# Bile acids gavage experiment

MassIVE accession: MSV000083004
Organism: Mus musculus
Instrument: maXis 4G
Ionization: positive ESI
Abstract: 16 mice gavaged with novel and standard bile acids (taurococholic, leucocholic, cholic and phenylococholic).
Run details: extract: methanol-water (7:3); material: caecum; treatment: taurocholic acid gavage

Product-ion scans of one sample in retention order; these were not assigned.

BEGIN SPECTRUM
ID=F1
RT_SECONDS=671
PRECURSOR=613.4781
m/z & intensity \\
613.477 & 100 \\
485.243 & 4 \\
465.234 & 6 \\
396.411 & 5 \\
367.176 & 5 \\
351.229 & 4 \\
326.900 & 4 \\
323.147 & 5 \\
305.092 & 4 \\
295.151 & 10 \\
283.269 & 5 \\
270.971 & 6 \\
269.120 & 4 \\
261.106 & 6 \\
251.127 & 6 \\
238.107 & 5 \\
231.165 & 5 \\
221.077 & 5 \\
208.081 & 5 \\
207.102 & 5 \\
197.077 & 7 \\
195.103 & 5 \\
193.122 & 4 \\
183.087 & 5 \\
181.089 & 4 \\
179.075 & 4 \\
176.066 & 8 \\
171.108 & 4 \\
165.050 & 4 \\
139.041 & 5 \\
137.063 & 9 \\
135.006 & 7 \\
132.990 & 7 \\
END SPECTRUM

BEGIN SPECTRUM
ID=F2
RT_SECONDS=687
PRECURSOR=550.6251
m/z & intensity \\
550.622 & 100 \\
548.533 & 4 \\
504.323 & 4 \\
482.270 & 5 \\
419.196 & 4 \\
419.164 & 6 \\
413.301 & 4 \\
367.125 & 4 \\
353.089 & 4 \\
347.174 & 6 \\
333.167 & 4 \\
323.143 & 6 \\
307.151 & 4 \\
298.328 & 4 \\
295.149 & 5 \\
293.145 & 4 \\
291.147 & 4 \\
281.136 & 4 \\
276.086 & 5 \\
273.210 & 4 \\
209.077 & 8 \\
187.938 & 4 \\
176.061 & 4 \\
151.978 & 4 \\
142.941 & 7 \\
121.084 & 5 \\
111.111 & 5 \\
END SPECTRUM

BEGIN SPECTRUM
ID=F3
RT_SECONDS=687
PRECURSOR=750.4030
m/z & intensity \\
750.393 & 8 \\
712.379 & 24 \\
711.373 & 45 \\
711.305 & 10 \\
710.381 & 65 \\
709.373 & 100 \\
629.571 & 5 \\
612.448 & 6 \\
479.139 & 6 \\
477.307 & 4 \\
451.214 & 7 \\
349.969 & 5 \\
337.154 & 5 \\
329.155 & 7 \\
295.142 & 8 \\
241.060 & 5 \\
226.949 & 10 \\
208.075 & 4 \\
197.076 & 5 \\
193.079 & 6 \\
186.111 & 5 \\
175.040 & 4 \\
END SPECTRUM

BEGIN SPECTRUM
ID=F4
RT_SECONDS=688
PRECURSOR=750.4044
m/z & intensity \\
747.391 & 3 \\
713.392 & 3 \\
712.376 & 17 \\
711.372 & 50 \\
710.374 & 33 \\
710.284 & 5 \\
709.372 & 100 \\
693.332 & 3 \\
685.372 & 3 \\
617.510 & 3 \\
550.313 & 3 \\
485.317 & 3 \\
450.249 & 3 \\
429.180 & 3 \\
407.196 & 3 \\
406.952 & 2 \\
385.299 & 3 \\
379.195 & 3 \\
362.930 & 3 \\
361.204 & 3 \\
335.176 & 4 \\
333.163 & 3 \\
330.136 & 3 \\
313.201 & 2 \\
301.095 & 3 \\
293.162 & 3 \\
270.970 & 5 \\
249.108 & 4 \\
227.078 & 3 \\
226.950 & 3 \\
200.957 & 3 \\
191.136 & 2 \\
186.112 & 4 \\
175.030 & 3 \\
113.062 & 3 \\
87.049 & 3 \\
END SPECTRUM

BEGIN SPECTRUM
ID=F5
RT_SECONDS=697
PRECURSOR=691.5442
m/z & intensity \\
691.547 & 100 \\
688.462 & 2 \\
603.447 & 3 \\
465.238 & 2 \\
412.292 & 3 \\
389.306 & 3 \\
369.193 & 5 \\
364.189 & 2 \\
361.264 & 3 \\
353.266 & 7 \\
275.115 & 3 \\
267.118 & 2 \\
229.178 & 3 \\
226.950 & 7 \\
221.076 & 2 \\
211.060 & 2 \\
175.035 & 4 \\
147.011 & 3 \\
135.001 & 3 \\
133.090 & 2 \\
97.067 & 2 \\
END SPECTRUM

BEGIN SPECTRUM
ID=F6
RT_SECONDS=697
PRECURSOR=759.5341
m/z & intensity \\
695.321 & 5 \\
693.556 & 13 \\
692.551 & 30 \\
691.545 & 100 \\
641.637 & 7 \\
571.516 & 9 \\
498.916 & 6 \\
363.282 & 9 \\
356.157 & 6 \\
313.286 & 5 \\
291.101 & 6 \\
273.181 & 8 \\
270.988 & 6 \\
235.094 & 7 \\
234.117 & 7 \\
226.949 & 10 \\
184.074 & 70 \\
180.954 & 6 \\
123.035 & 6 \\
END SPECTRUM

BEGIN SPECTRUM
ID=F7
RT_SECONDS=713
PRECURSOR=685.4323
m/z & intensity \\
685.430 & 100 \\
683.531 & 2 \\
683.439 & 2 \\
616.495 & 4 \\
615.580 & 2 \\
501.454 & 2 \\
481.278 & 3 \\
397.196 & 2 \\
357.167 & 2 \\
353.058 & 2 \\
326.163 & 2 \\
319.186 & 2 \\
307.211 & 2 \\
302.205 & 2 \\
288.063 & 3 \\
277.138 & 3 \\
252.990 & 2 \\
239.081 & 3 \\
237.125 & 2 \\
237.101 & 2 \\
230.057 & 2 \\
197.073 & 2 \\
181.082 & 6 \\
181.009 & 2 \\
179.068 & 2 \\
176.076 & 2 \\
175.132 & 2 \\
165.086 & 2 \\
164.083 & 2 \\
162.051 & 3 \\
141.091 & 2 \\
137.062 & 2 \\
135.004 & 2 \\
END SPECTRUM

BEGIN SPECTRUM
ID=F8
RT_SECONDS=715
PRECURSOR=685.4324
m/z & intensity \\
685.430 & 100 \\
683.521 & 1 \\
665.454 & 1 \\
627.568 & 1 \\
617.504 & 1 \\
616.545 & 1 \\
615.503 & 2 \\
609.394 & 1 \\
560.481 & 1 \\
539.313 & 1 \\
496.279 & 1 \\
481.262 & 2 \\
445.258 & 1 \\
431.162 & 1 \\
397.191 & 1 \\
385.179 & 1 \\
381.199 & 1 \\
377.220 & 1 \\
367.166 & 1 \\
345.142 & 1 \\
344.145 & 1 \\
341.150 & 1 \\
327.062 & 1 \\
323.146 & 1 \\
311.137 & 1 \\
307.140 & 1 \\
295.151 & 1 \\
267.114 & 2 \\
265.141 & 1 \\
251.118 & 2 \\
237.105 & 3 \\
209.079 & 1 \\
185.130 & 1 \\
155.067 & 1 \\
137.063 & 1 \\
123.043 & 1 \\
END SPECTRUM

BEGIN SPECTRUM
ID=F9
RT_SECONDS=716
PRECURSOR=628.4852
m/z & intensity \\
626.337 & 6 \\
562.504 & 13 \\
561.500 & 61 \\
561.449 & 6 \\
560.500 & 100 \\
496.294 & 5 \\
405.226 & 5 \\
355.047 & 5 \\
337.163 & 6 \\
325.143 & 8 \\
292.228 & 6 \\
278.032 & 7 \\
270.999 & 6 \\
255.126 & 9 \\
237.107 & 6 \\
223.096 & 11 \\
209.073 & 6 \\
205.042 & 9 \\
197.113 & 7 \\
193.082 & 5 \\
182.047 & 6 \\
181.082 & 15 \\
176.065 & 10 \\
139.068 & 6 \\
135.014 & 6 \\
123.046 & 5 \\
END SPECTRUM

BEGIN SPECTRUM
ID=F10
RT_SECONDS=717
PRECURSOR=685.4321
m/z & intensity \\
685.431 & 100 \\
553.325 & 1 \\
552.326 & 1 \\
END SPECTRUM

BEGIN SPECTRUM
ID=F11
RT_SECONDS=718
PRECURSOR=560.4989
m/z & intensity \\
560.497 & 100 \\
497.312 & 3 \\
473.359 & 4 \\
379.196 & 3 \\
335.177 & 3 \\
303.079 & 3 \\
262.115 & 4 \\
245.235 & 3 \\
223.063 & 3 \\
219.028 & 3 \\
203.029 & 4 \\
191.175 & 3 \\
135.011 & 5 \\
END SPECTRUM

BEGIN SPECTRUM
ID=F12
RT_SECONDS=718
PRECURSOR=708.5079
m/z & intensity \\
708.505 & 5 \\
674.453 & 5 \\
668.776 & 4 \\
665.445 & 11 \\
664.455 & 42 \\
663.452 & 99 \\
663.214 & 4 \\
639.498 & 7 \\
609.392 & 10 \\
608.387 & 42 \\
608.334 & 6 \\
607.389 & 100 \\
553.326 & 9 \\
552.337 & 38 \\
551.323 & 95 \\
538.381 & 4 \\
496.265 & 17 \\
495.260 & 65 \\
439.203 & 10 \\
439.154 & 4 \\
437.203 & 4 \\
411.221 & 6 \\
405.223 & 5 \\
405.148 & 4 \\
395.146 & 4 \\
383.129 & 6 \\
292.196 & 4 \\
249.094 & 4 \\
245.073 & 5 \\
237.107 & 4 \\
226.950 & 6 \\
225.068 & 4 \\
211.093 & 5 \\
90.970 & 5 \\
END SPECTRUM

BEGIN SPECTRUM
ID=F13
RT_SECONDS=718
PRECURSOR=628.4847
m/z & intensity \\
626.471 & 3 \\
573.515 & 3 \\
562.500 & 10 \\
561.499 & 33 \\
561.438 & 3 \\
561.390 & 3 \\
560.496 & 100 \\
560.413 & 4 \\
369.190 & 3 \\
352.950 & 4 \\
278.980 & 3 \\
272.141 & 4 \\
271.090 & 3 \\
259.052 & 3 \\
225.075 & 3 \\
181.081 & 3 \\
123.045 & 4 \\
103.017 & 4 \\
END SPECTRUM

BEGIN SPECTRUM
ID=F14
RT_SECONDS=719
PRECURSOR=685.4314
m/z & intensity \\
685.431 & 100 \\
609.397 & 1 \\
END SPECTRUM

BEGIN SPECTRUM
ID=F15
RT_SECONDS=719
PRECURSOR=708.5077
m/z & intensity \\
708.511 & 6 \\
665.449 & 9 \\
664.448 & 39 \\
663.447 & 79 \\
610.405 & 3 \\
609.390 & 13 \\
608.389 & 45 \\
607.384 & 97 \\
553.334 & 9 \\
552.322 & 31 \\
552.267 & 4 \\
551.325 & 100 \\
535.110 & 2 \\
497.265 & 8 \\
496.267 & 19 \\
495.261 & 62 \\
463.167 & 2 \\
451.275 & 3 \\
440.187 & 2 \\
439.203 & 8 \\
437.190 & 3 \\
176.065 & 3 \\
175.040 & 3 \\
END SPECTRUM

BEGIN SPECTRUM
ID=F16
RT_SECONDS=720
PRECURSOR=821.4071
m/z & intensity \\
687.443 & 12 \\
686.433 & 37 \\
686.326 & 5 \\
685.428 & 100 \\
560.496 & 4 \\
425.254 & 7 \\
417.243 & 5 \\
369.186 & 4 \\
304.213 & 5 \\
197.075 & 4 \\
180.078 & 4 \\
167.093 & 4 \\
166.056 & 4 \\
158.188 & 4 \\
158.105 & 4 \\
157.143 & 5 \\
156.139 & 4 \\
147.010 & 6 \\
END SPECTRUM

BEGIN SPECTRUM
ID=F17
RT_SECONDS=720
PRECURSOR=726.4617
m/z & intensity \\
687.439 & 12 \\
686.435 & 45 \\
685.431 & 100 \\
END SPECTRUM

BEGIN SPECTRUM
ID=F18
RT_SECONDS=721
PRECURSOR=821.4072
m/z & intensity \\
726.464 & 7 \\
694.458 & 5 \\
687.441 & 14 \\
686.435 & 57 \\
685.431 & 100 \\
576.324 & 5 \\
571.439 & 5 \\
461.158 & 5 \\
391.186 & 5 \\
379.013 & 5 \\
218.924 & 5 \\
158.968 & 6 \\
117.097 & 6 \\
END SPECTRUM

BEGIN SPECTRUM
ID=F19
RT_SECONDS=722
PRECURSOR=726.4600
m/z & intensity \\
687.436 & 12 \\
686.434 & 49 \\
685.431 & 100 \\
END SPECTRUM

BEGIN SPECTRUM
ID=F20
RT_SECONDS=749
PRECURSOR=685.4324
m/z & intensity \\
685.433 & 100 \\
683.499 & 3 \\
683.371 & 3 \\
666.313 & 3 \\
625.450 & 3 \\
617.506 & 3 \\
616.502 & 9 \\
616.477 & 6 \\
615.487 & 18 \\
615.307 & 3 \\
500.371 & 3 \\
496.269 & 3 \\
483.265 & 3 \\
481.286 & 4 \\
479.263 & 3 \\
449.233 & 3 \\
383.203 & 3 \\
377.173 & 3 \\
363.210 & 3 \\
351.143 & 3 \\
349.198 & 4 \\
323.148 & 3 \\
313.159 & 3 \\
312.146 & 3 \\
311.150 & 3 \\
293.141 & 4 \\
266.094 & 3 \\
251.164 & 3 \\
247.125 & 3 \\
239.085 & 3 \\
223.096 & 3 \\
195.095 & 4 \\
181.088 & 4 \\
179.066 & 3 \\
124.047 & 4 \\
97.069 & 4 \\
END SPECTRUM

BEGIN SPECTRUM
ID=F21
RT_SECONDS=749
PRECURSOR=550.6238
m/z & intensity \\
550.624 & 100 \\
547.342 & 4 \\
513.334 & 4 \\
507.399 & 4 \\
485.375 & 4 \\
481.258 & 4 \\
379.189 & 3 \\
379.154 & 4 \\
363.172 & 4 \\
358.137 & 4 \\
349.267 & 3 \\
319.196 & 4 \\
309.126 & 4 \\
300.353 & 4 \\
299.352 & 4 \\
298.338 & 4 \\
249.149 & 4 \\
246.033 & 4 \\
237.109 & 6 \\
226.954 & 3 \\
224.974 & 3 \\
208.022 & 5 \\
181.078 & 6 \\
149.061 & 4 \\
148.038 & 4 \\
121.100 & 4 \\
99.050 & 4 \\
END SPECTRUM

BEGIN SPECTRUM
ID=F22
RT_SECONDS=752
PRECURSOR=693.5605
m/z & intensity \\
693.560 & 100 \\
540.851 & 4 \\
501.262 & 4 \\
407.169 & 5 \\
354.271 & 4 \\
353.270 & 21 \\
334.180 & 4 \\
334.118 & 4 \\
309.145 & 4 \\
299.117 & 3 \\
267.099 & 5 \\
242.978 & 4 \\
205.085 & 4 \\
181.085 & 4 \\
179.069 & 4 \\
125.131 & 4 \\
END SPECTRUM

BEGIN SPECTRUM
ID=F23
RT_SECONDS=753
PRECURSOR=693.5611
m/z & intensity \\
693.562 & 100 \\
593.372 & 2 \\
565.344 & 1 \\
437.244 & 2 \\
393.325 & 2 \\
393.253 & 2 \\
389.254 & 2 \\
385.134 & 2 \\
381.195 & 1 \\
369.057 & 1 \\
365.254 & 2 \\
360.103 & 1 \\
354.264 & 2 \\
353.264 & 7 \\
352.214 & 1 \\
345.139 & 2 \\
339.161 & 2 \\
309.124 & 2 \\
304.092 & 1 \\
299.104 & 1 \\
295.155 & 3 \\
289.137 & 2 \\
255.163 & 1 \\
237.114 & 2 \\
226.951 & 2 \\
209.070 & 1 \\
195.176 & 1 \\
195.092 & 2 \\
181.085 & 3 \\
179.064 & 3 \\
175.150 & 1 \\
165.097 & 2 \\
115.114 & 1 \\
102.095 & 1 \\
END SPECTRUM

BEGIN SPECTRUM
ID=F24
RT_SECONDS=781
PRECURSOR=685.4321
m/z & intensity \\
685.435 & 100 \\
617.583 & 5 \\
478.163 & 6 \\
428.370 & 6 \\
423.208 & 5 \\
417.095 & 5 \\
389.160 & 5 \\
357.212 & 6 \\
353.151 & 10 \\
345.167 & 9 \\
345.130 & 5 \\
333.162 & 6 \\
296.861 & 5 \\
270.967 & 5 \\
245.112 & 6 \\
235.069 & 5 \\
226.951 & 5 \\
223.117 & 7 \\
222.130 & 5 \\
203.029 & 5 \\
199.032 & 8 \\
193.078 & 8 \\
181.082 & 13 \\
179.073 & 5 \\
164.086 & 5 \\
163.071 & 6 \\
159.038 & 5 \\
137.061 & 7 \\
END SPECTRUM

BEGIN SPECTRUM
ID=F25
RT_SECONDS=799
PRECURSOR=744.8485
m/z & intensity \\
540.896 & 5 \\
514.888 & 4 \\
488.911 & 4 \\
472.903 & 11 \\
446.896 & 4 \\
429.170 & 4 \\
427.209 & 5 \\
417.114 & 4 \\
404.907 & 23 \\
378.912 & 11 \\
367.168 & 5 \\
336.922 & 78 \\
325.233 & 4 \\
310.923 & 4 \\
270.977 & 5 \\
226.951 & 29 \\
200.952 & 100 \\
184.075 & 22 \\
158.968 & 9 \\
END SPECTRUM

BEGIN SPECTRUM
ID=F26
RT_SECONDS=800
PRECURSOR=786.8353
m/z & intensity \\
784.566 & 8 \\
722.781 & 6 \\
649.519 & 6 \\
605.555 & 7 \\
601.552 & 6 \\
601.517 & 5 \\
582.874 & 8 \\
514.834 & 5 \\
446.895 & 10 \\
430.914 & 11 \\
392.859 & 6 \\
378.915 & 38 \\
310.931 & 17 \\
310.886 & 6 \\
308.998 & 6 \\
306.895 & 6 \\
242.939 & 12 \\
226.953 & 39 \\
200.954 & 22 \\
186.074 & 6 \\
185.079 & 7 \\
184.074 & 100 \\
176.971 & 7 \\
174.960 & 8 \\
171.204 & 6 \\
164.921 & 8 \\
158.963 & 13 \\
148.006 & 6 \\
146.985 & 33 \\
END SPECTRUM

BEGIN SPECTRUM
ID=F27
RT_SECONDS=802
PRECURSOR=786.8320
m/z & intensity \\
784.588 & 6 \\
783.561 & 7 \\
725.501 & 11 \\
600.515 & 8 \\
516.805 & 6 \\
514.898 & 12 \\
378.904 & 6 \\
336.926 & 7 \\
311.941 & 6 \\
308.940 & 5 \\
306.896 & 8 \\
226.949 & 21 \\
203.189 & 5 \\
200.947 & 6 \\
186.073 & 5 \\
185.078 & 7 \\
184.075 & 100 \\
164.983 & 5 \\
158.964 & 9 \\
147.984 & 5 \\
146.985 & 8 \\
132.997 & 6 \\
120.968 & 5 \\
120.083 & 6 \\
119.089 & 6 \\
104.112 & 5 \\
90.982 & 9 \\
86.099 & 11 \\
END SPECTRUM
